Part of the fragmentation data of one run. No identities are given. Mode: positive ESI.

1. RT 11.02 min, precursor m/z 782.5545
m_z <- c(409.2701, 467.3112, 447.2910, 496.3315, 525.3513, 438.2830, 737.5001, 380.2415, 505.3367, 554.3678, 679.4672, 496.8275, 175.1299, 583.3892)
int <- c(100.0, 64.3, 63.0, 60.6, 53.7, 52.0, 42.8, 40.0, 34.4, 34.2, 33.8, 31.2, 30.5, 30.3)

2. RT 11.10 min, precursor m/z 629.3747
m_z <- c(629.3726, 365.1005, 627.5418, 626.3105)
int <- c(100.0, 6.5, 3.9, 3.7)

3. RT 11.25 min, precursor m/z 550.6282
m_z <- c(550.6301, 365.1028)
int <- c(100.0, 4.7)

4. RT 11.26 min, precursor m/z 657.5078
m_z <- c(657.5056, 655.4696, 655.5116, 317.1991)
int <- c(100.0, 6.0, 5.3, 4.4)

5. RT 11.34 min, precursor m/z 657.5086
m_z <- c(657.5067, 317.2112, 365.1115, 655.4186, 207.0211, 654.3948)
int <- c(100.0, 16.7, 7.1, 4.6, 4.5, 4.4)

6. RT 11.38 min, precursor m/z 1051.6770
m_z <- c(1051.6770, 309.2796, 973.1334, 310.2804, 964.6296, 964.1424, 972.6239, 963.6218, 986.6353, 1049.1980, 1007.6580, 985.6360, 1049.6639, 986.1498)
int <- c(100.0, 49.5, 16.4, 12.6, 10.4, 8.7, 8.5, 5.8, 4.5, 4.3, 3.8, 3.7, 3.7, 3.6)

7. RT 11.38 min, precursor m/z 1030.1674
m_z <- c(1030.1637, 309.2782, 310.2848, 950.6161, 995.1566, 133.0859, 951.1383, 1027.6884, 349.1862, 942.1219, 985.6489, 942.6099, 525.2914, 1027.1866)
int <- c(100.0, 36.7, 10.2, 6.4, 4.3, 4.2, 4.1, 3.8, 3.3, 2.9, 2.8, 2.8, 2.7, 2.7)

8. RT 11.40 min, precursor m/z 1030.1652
m_z <- c(1030.1650, 309.2781, 310.2792, 950.6171, 951.1221, 1027.6752, 311.2831, 177.1110, 942.0991, 942.6246, 951.6167, 1028.1979, 133.0844, 964.1239)
int <- c(100.0, 44.6, 9.9, 7.5, 6.7, 4.2, 3.3, 3.3, 2.8, 2.8, 2.7, 2.6, 2.6, 2.5)

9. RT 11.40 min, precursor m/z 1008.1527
m_z <- c(1008.1506, 309.2781, 310.2833, 928.5983, 929.1048, 973.1213, 133.0848, 1006.1428, 1005.6396, 929.6083, 985.6506, 973.6304, 789.5373, 920.0963)
int <- c(100.0, 28.1, 7.2, 4.3, 4.1, 3.9, 3.1, 3.0, 2.7, 2.4, 2.2, 2.1, 2.0, 1.9)

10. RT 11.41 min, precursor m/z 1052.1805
m_z <- c(1052.1788, 309.2773, 964.1244, 972.6231, 310.2846, 964.6323, 973.1259, 985.6353, 973.6314, 1030.1533, 965.1235, 133.0852, 177.1123, 974.1370)
int <- c(100.0, 34.9, 12.6, 10.2, 10.1, 9.9, 6.7, 6.5, 5.5, 4.2, 3.9, 3.4, 3.3, 3.3)

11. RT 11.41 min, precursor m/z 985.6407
m_z <- c(985.6361, 309.2771, 310.2838, 983.6652, 907.0953, 951.1170, 898.0844, 983.1596, 983.7354, 950.6128, 833.5621, 959.6485, 906.5972, 265.2505)
int <- c(100.0, 51.0, 7.8, 6.3, 4.3, 4.1, 3.5, 3.2, 3.0, 2.9, 2.5, 2.4, 2.2, 2.2)

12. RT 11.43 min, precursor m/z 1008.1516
m_z <- c(1008.1496, 309.2791, 310.2797, 928.5999, 929.0999, 920.1010, 985.6249, 929.6005, 942.6166, 920.5850, 942.1107, 964.1266, 963.6172, 1005.6691)
int <- c(100.0, 36.3, 8.0, 6.5, 4.7, 3.0, 2.9, 2.8, 2.7, 2.7, 2.4, 2.4, 2.3, 2.2)

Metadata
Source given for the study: food metagenome
Instrument: maXis
Preparation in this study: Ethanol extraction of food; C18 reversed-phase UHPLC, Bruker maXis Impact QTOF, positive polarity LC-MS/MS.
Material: Hard_candy
Extract: ethanol
Method: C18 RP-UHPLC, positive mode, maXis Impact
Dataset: GFOP - Food - Plate23 candy complex
Accession: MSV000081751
